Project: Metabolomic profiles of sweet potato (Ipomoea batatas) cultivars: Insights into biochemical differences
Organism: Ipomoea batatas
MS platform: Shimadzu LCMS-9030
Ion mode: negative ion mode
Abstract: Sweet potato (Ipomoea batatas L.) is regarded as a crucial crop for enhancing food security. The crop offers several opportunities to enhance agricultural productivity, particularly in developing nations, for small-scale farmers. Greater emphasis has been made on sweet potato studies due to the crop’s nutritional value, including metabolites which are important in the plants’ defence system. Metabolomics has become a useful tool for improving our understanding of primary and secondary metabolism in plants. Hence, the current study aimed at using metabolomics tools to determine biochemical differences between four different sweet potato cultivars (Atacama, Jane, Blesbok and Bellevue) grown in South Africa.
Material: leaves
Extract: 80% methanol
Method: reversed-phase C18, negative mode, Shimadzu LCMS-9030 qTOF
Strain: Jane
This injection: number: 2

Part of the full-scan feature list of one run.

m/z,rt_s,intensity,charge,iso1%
641.2250,259,1.4e3,1,56
534.2439,259,1.3e3,-,-
495.1954,259,1.1e3,-,-
950.8689,259,1.1e3,-,-
561.2801,259,1.1e3,-,-
493.2103,259,3.4e3,-,-
483.2215,259,1.2e3,-,-
709.3941,259,1.5e3,2,98
290.1071,259,1.3e3,-,-
904.6699,259,1.2e3,-,-
711.3599,259,2.3e3,1,49
209.1183,259,1.7e3,-,-
305.0609,259,1.5e3,-,-
950.8474,260,2.0e3,-,-
475.1533,260,1.9e3,-,-
941.8113,260,1.1e3,-,-
529.2707,260,9.0e2,-,-
743.2586,260,2.6e3,1,45
601.2696,260,1.2e3,-,-
385.0273,260,1.0e3,-,-
643.2031,260,1.0e3,-,-
433.2085,260,2.4e3,-,-
577.2302,260,1.8e3,-,-
710.3484,260,1.5e3,-,-
950.8236,260,1.2e3,-,-
494.2127,260,1.1e3,-,-
648.2202,260,1.1e3,-,-
699.2676,260,1.0e3,-,-
695.2953,260,1.0e3,-,-
565.2341,260,3.3e3,-,-
603.2928,260,2.2e3,-,-
966.6631,260,2.2e3,1,61
903.6684,260,2.1e3,-,-
935.4362,260,1.7e3,-,-
657.2571,260,1.4e3,-,-
404.9700,260,1.3e3,-,-
447.2212,260,9.8e2,-,-
511.1827,261,2.9e3,1,34
733.2930,261,2.5e3,1,46
649.3071,261,2.3e3,-,-
611.1795,261,1.6e3,-,-
371.0324,261,1.6e3,-,-
648.2847,261,1.4e3,-,-
669.2778,261,1.9e3,-,-
567.2567,261,1.5e3,-,-
440.1552,261,1.1e3,-,-
793.2409,261,1.1e3,-,-
563.2712,261,1.0e3,-,-
351.0514,261,8.8e2,-,-
557.2015,261,2.4e3,1,34
943.6473,261,1.8e3,-,-
773.3826,261,1.7e3,1,52
566.2122,261,1.3e3,-,-
536.3194,261,1.0e3,-,-
385.0937,261,9.2e2,-,-
604.3051,261,9.1e2,-,-
709.3452,261,3.1e3,-,-
390.1926,261,2.4e3,-,-
536.3439,261,1.0e3,-,-
583.2410,261,9.8e2,-,-
675.2818,261,2.0e3,-,-
505.2302,261,1.2e3,-,-
678.2328,261,9.7e2,-,-
417.2135,262,2.4e3,1,26
490.2813,262,2.3e3,-,-
571.2266,262,2.0e3,-,-
535.1116,262,1.6e3,-,-
623.2283,262,1.3e3,-,-
399.1793,262,3.3e3,-,-
648.2931,262,1.2e3,-,-
515.2809,262,1.1e3,-,-
687.2335,262,1.5e3,-,-
400.1816,262,1.4e3,-,-
583.2328,262,1.3e3,-,-
688.2687,262,1.1e3,-,-
485.2005,262,1.1e3,-,-
566.2376,262,1.0e3,-,-
535.3133,263,1.5e3,-,-
662.2557,263,1.2e3,-,-
683.2773,263,1.2e3,-,-
773.3276,263,9.9e2,-,-
707.3306,263,9.4e2,-,-
543.2815,263,9.4e2,-,-
679.2990,263,2.4e3,-,-
515.2685,263,1.4e3,-,-
737.2834,263,1.2e3,-,-
699.3291,263,1.0e3,-,-
781.2727,263,9.7e2,-,-
717.2804,263,3.0e3,-,-
367.1533,263,1.4e3,-,-
641.2619,263,1.3e3,-,-
515.6220,263,9.7e2,-,-
689.2801,263,1.4e3,-,-
447.2242,263,1.3e3,-,-
745.3668,263,9.4e2,-,-
668.2927,263,1.2e3,-,-
495.2365,263,1.1e3,-,-
483.2009,264,2.3e3,1,31
718.2830,264,1.3e3,1,70
657.2208,264,8.9e2,-,-
453.2261,264,1.6e3,-,-
727.2629,264,1.2e3,-,-
701.2775,264,1.1e3,-,-
495.2611,264,1.1e3,-,-
687.2644,264,2.5e3,-,-
457.2041,264,1.3e3,-,-
451.2108,264,1.9e3,-,-
455.2279,264,1.8e3,-,-
685.2504,264,1.0e3,-,-
437.2201,264,9.7e2,-,-
541.2661,265,2.1e3,-,-
395.1386,265,1.8e3,-,-
499.2190,265,1.5e3,-,-
370.1722,265,1.4e3,-,-
469.2298,265,2.2e3,1,24
723.3273,265,1.0e3,-,-
315.0997,265,9.4e2,-,-
413.2190,265,1.1e3,-,-
633.2083,265,1.6e3,-,-
550.2394,265,1.5e3,-,-
613.2474,265,1.0e3,-,-
657.3129,266,1.2e3,-,-
653.1904,266,9.4e2,-,-
757.2728,266,9.8e2,-,-
407.1389,266,2.0e3,-,-
417.0658,266,1.5e3,-,-
453.2105,266,1.1e3,-,-
632.2114,266,2.4e3,-,-
531.2819,266,1.3e3,-,-
699.3367,266,1.3e3,-,-
469.1163,266,1.1e3,-,-
679.2559,266,1.0e3,-,-
641.2283,266,9.6e2,-,-
623.2987,266,1.2e3,-,-
671.2374,267,1.6e3,-,-
511.2299,267,1.4e3,-,-
494.2265,267,1.1e3,-,-
471.2586,267,9.6e2,-,-
490.2689,267,9.4e2,-,-
929.4631,267,1.4e3,-,-
659.2374,267,1.2e3,-,-
281.1066,267,1.1e3,-,-
659.3297,267,2.1e3,-,-
699.3470,267,1.3e3,-,-
449.1949,267,1.0e3,-,-
523.2772,268,1.5e3,-,-
560.2823,268,9.0e2,-,-
401.0884,268,1.8e3,-,-
557.1725,268,1.3e3,-,-
480.2002,268,1.2e3,-,-
697.3423,268,9.2e2,-,-
537.2000,268,2.0e3,-,-
293.1065,268,1.7e3,-,-
679.2509,268,9.1e2,-,-
458.2770,268,9.0e2,-,-
493.3011,268,3.3e3,-,-
495.2333,268,1.5e3,-,-
815.3930,268,1.0e3,-,-
553.2279,269,3.3e3,1,37
357.0619,269,2.1e3,1,27
872.4602,269,1.0e3,-,-
660.3318,269,9.6e2,-,-
600.2769,269,9.1e2,-,-
515.2505,269,2.8e3,-,-
441.2503,269,1.3e3,-,-
649.2761,269,1.3e3,-,-
446.2483,269,2.4e3,-,-
803.3161,269,2.0e3,1,59
583.2176,269,1.7e3,-,-
225.1496,269,1.3e3,-,-
751.2654,269,9.4e2,-,-
749.3421,269,1.4e3,-,-
533.2977,269,1.2e3,-,-
591.3027,269,9.3e2,-,-
599.2741,270,2.0e3,-,-
493.2092,270,2.0e3,-,-
383.1388,270,1.5e3,-,-
391.1962,270,9.3e2,-,-
707.2710,270,8.9e2,-,-
871.4560,270,1.7e3,-,-
809.3264,270,1.1e3,-,-
469.1715,270,1.8e3,-,-
515.2662,270,1.8e3,-,-
627.2603,270,1.1e3,2,48
887.4278,270,9.6e2,-,-
333.1923,270,9.0e2,-,-
509.2380,270,1.3e3,-,-
677.2827,270,1.3e3,-,-
390.1927,271,3.0e3,-,-
385.0932,271,1.2e3,-,-
447.2535,271,1.1e3,-,-
443.2294,271,3.3e3,-,-
419.2290,271,2.1e3,-,-
491.2868,271,1.9e3,-,-
600.2930,271,1.6e3,-,-
594.2291,271,1.2e3,-,-
671.2737,271,1.4e3,-,-
623.2350,271,1.3e3,-,-
905.4264,271,1.6e3,1,50
593.2252,271,2.9e3,-,-
209.0949,271,2.1e3,-,-
363.1941,271,1.1e3,-,-
825.3590,271,9.0e2,-,-
499.1604,272,1.0e3,-,-
444.2336,272,9.8e2,-,-
611.3293,272,1.4e3,-,-
405.2045,272,9.8e2,-,-
515.2357,272,2.0e3,-,-
425.1811,272,1.5e3,-,-
486.2438,273,2.4e3,-,-
713.3613,273,2.3e3,1,40
657.2584,273,1.4e3,-,-
551.2121,273,9.0e2,-,-
449.2767,273,3.0e3,1,28
453.2256,273,1.7e3,-,-
467.1877,273,1.1e3,-,-
631.3343,273,1.0e3,-,-
395.2057,273,2.0e3,-,-
463.0891,273,8.9e2,-,-
193.0875,273,1.5e3,-,-
825.3735,273,1.2e3,-,-
701.2803,274,1.4e3,1,42
241.0492,274,1.4e3,-,-
743.3718,274,1.1e3,-,-
296.1252,274,1.0e3,-,-
227.1291,274,2.5e3,1,18
622.2963,274,1.0e3,-,-
315.1274,274,3.1e3,1,25
727.3557,274,1.0e3,-,-
609.2589,274,9.8e2,-,-
605.2932,274,9.1e2,-,-
507.2247,274,1.3e3,-,-
415.1981,274,1.3e3,-,-
589.3243,275,1.9e3,-,-
659.2720,275,1.3e3,-,-
416.2078,276,2.7e3,-,-
487.3892,276,1.4e3,-,-
617.2622,276,9.8e2,-,-
661.2515,276,3.2e3,-,-
515.2465,276,1.9e3,-,-
559.2650,276,1.5e3,-,-
549.1992,276,1.3e3,-,-
678.2377,276,1.2e3,-,-
598.2815,276,2.7e3,-,-
647.4119,276,1.7e3,-,-
745.2496,276,9.9e2,-,-
857.4041,276,2.7e3,1,51
671.4017,276,1.2e3,-,-
605.0911,276,1.1e3,-,-
561.1991,277,1.4e3,-,-
319.1222,277,1.2e3,-,-
669.3873,277,1.1e3,1,51
641.2638,277,1.1e3,-,-
662.2536,277,1.3e3,-,-
729.3715,277,1.5e3,-,-
242.1760,277,8.8e2,-,-
579.2518,277,1.1e3,-,-
417.2116,277,9.7e2,-,-
537.2838,277,9.5e2,-,-
669.2556,278,2.9e3,1,46
577.1942,278,1.8e3,-,-
715.2604,278,1.1e3,-,-
677.2482,278,3.5e3,1,53
638.2958,278,1.1e3,-,-
650.2811,278,1.1e3,-,-
648.4118,278,8.8e2,-,-
635.2359,278,9.7e2,-,-
671.2687,279,1.9e3,-,-
349.1248,279,1.2e3,-,-
697.3095,279,1.2e3,-,-
539.2152,279,1.2e3,-,-
697.2523,279,9.4e2,-,-
453.2141,280,9.6e2,-,-
183.1389,280,1.1e3,-,-
215.1554,280,1.2e3,-,-
653.3235,280,8.9e2,-,-
515.2835,280,1.9e3,-,-
720.2648,281,1.0e3,-,-
581.2696,281,1.4e3,-,-
605.3190,281,9.7e2,-,-
625.2534,281,2.3e3,1,42
921.4477,282,1.3e3,-,-
644.3669,282,1.3e3,-,-
581.2861,282,9.6e2,-,-
713.3616,282,2.1e3,1,40
602.2704,282,1.8e3,-,-
213.2364,282,9.6e2,-,-
647.4137,282,1.3e3,-,-
580.2862,282,1.2e3,-,-
522.2471,282,1.1e3,-,-
653.1845,283,1.3e3,-,-
537.2648,283,1.2e3,-,-
961.4528,283,9.7e2,-,-
646.2599,283,3.3e3,-,-
329.2337,283,2.2e3,-,-
581.2760,283,1.5e3,-,-
603.1271,283,1.0e3,-,-
599.2520,284,1.1e3,-,-
587.2112,285,2.7e3,1,44
705.2470,285,1.2e3,-,-
482.2056,285,1.2e3,-,-
728.2673,285,2.5e3,-,-
684.2768,285,1.6e3,1,39
661.1903,285,1.4e3,-,-
322.2021,285,1.2e3,-,-
365.1643,285,1.0e3,-,-
799.3982,285,2.8e3,1,40
566.2236,285,1.3e3,-,-
481.2026,285,3.2e3,-,-
683.2741,285,3.4e3,-,-
225.0676,285,9.3e2,-,-
377.0860,285,9.2e2,-,-
705.2543,285,9.0e2,-,-
537.2845,286,1.1e3,-,-
647.3959,286,1.1e3,-,-
647.4126,286,1.5e3,-,-
519.3637,286,1.1e3,-,-
603.1738,286,1.1e3,-,-
541.2076,286,9.7e2,-,-
647.4303,286,1.4e3,-,-
947.4379,286,1.1e3,-,-
650.2815,286,1.0e3,-,-
729.2676,286,9.3e2,-,-
575.2145,287,2.6e3,1,32
678.2336,287,1.1e3,-,-
225.1496,287,9.3e2,-,-
647.4460,287,1.0e3,-,-
889.4309,287,2.0e3,-,-
913.4689,288,1.0e3,-,-
663.2697,288,9.2e2,-,-
208.1424,288,1.3e3,-,-
585.2738,288,1.2e3,-,-
890.4346,288,9.4e2,-,-
619.2627,288,1.6e3,2,46
629.2275,288,1.2e3,-,-
531.2249,288,1.1e3,-,-
479.2081,289,3.1e3,-,-
539.2150,289,1.7e3,1,40
785.3832,289,2.5e3,1,40
775.3540,289,2.4e3,1,47
663.2568,289,9.7e2,-,-
603.1290,289,9.6e2,-,-
727.3773,290,2.4e3,1,42
819.3666,290,1.2e3,-,-
453.2141,290,1.1e3,-,-
571.4010,290,1.4e3,-,-
581.2856,290,3.5e3,1,40
522.2483,290,2.3e3,1,35
239.1289,291,1.9e3,-,-
551.2146,291,1.7e3,1,45
489.2139,291,1.2e3,-,-
285.2073,292,1.8e3,-,-
537.2619,292,1.8e3,1,35
599.2844,292,1.1e3,-,-
287.2229,292,3.5e3,1,22
538.2354,292,1.0e3,-,-
591.3017,292,1.0e3,-,-
515.2850,292,3.1e3,-,-
223.1106,292,1.5e3,-,-
195.1388,292,1.2e3,-,-
562.2751,293,3.5e3,-,-
598.2811,293,2.6e3,-,-
465.2146,293,1.2e3,-,-
507.2240,293,9.2e2,-,-
236.1055,293,2.0e3,-,-
610.3007,293,1.1e3,-,-
361.1636,294,3.0e3,1,27
663.2670,294,9.7e2,-,-
322.1408,294,9.2e2,-,-
221.1545,294,1.1e3,-,-
309.1714,295,1.1e3,-,-
442.1910,295,2.5e3,-,-
581.2873,296,1.1e3,-,-
559.2707,296,1.3e3,-,-
311.1864,298,1.2e3,-,-
567.2215,298,1.0e3,-,-
194.0822,298,1.4e3,-,-
890.4327,298,1.2e3,-,-
543.1984,298,1.0e3,-,-
505.2665,299,1.5e3,1,34
971.4876,299,1.3e3,-,-
563.2783,299,1.2e3,-,-
889.4311,299,1.7e3,-,-
509.2378,299,1.7e3,1,34
993.4701,299,9.1e2,1,91
463.2554,300,1.2e3,-,-
515.2352,300,9.9e2,-,-
441.2498,300,1.2e3,-,-
583.2168,300,2.7e3,-,-
727.3778,300,1.1e3,-,-
621.2145,301,1.7e3,-,-
727.2415,301,1.6e3,1,51
437.2143,303,1.0e3,-,-
446.2483,304,2.2e3,1,44
507.2179,305,1.2e3,-,-
435.2160,305,2.1e3,-,-
571.3135,306,1.1e3,-,-
573.3286,306,1.3e3,-,-
601.2672,307,9.7e2,-,-
563.2776,307,2.3e3,-,-
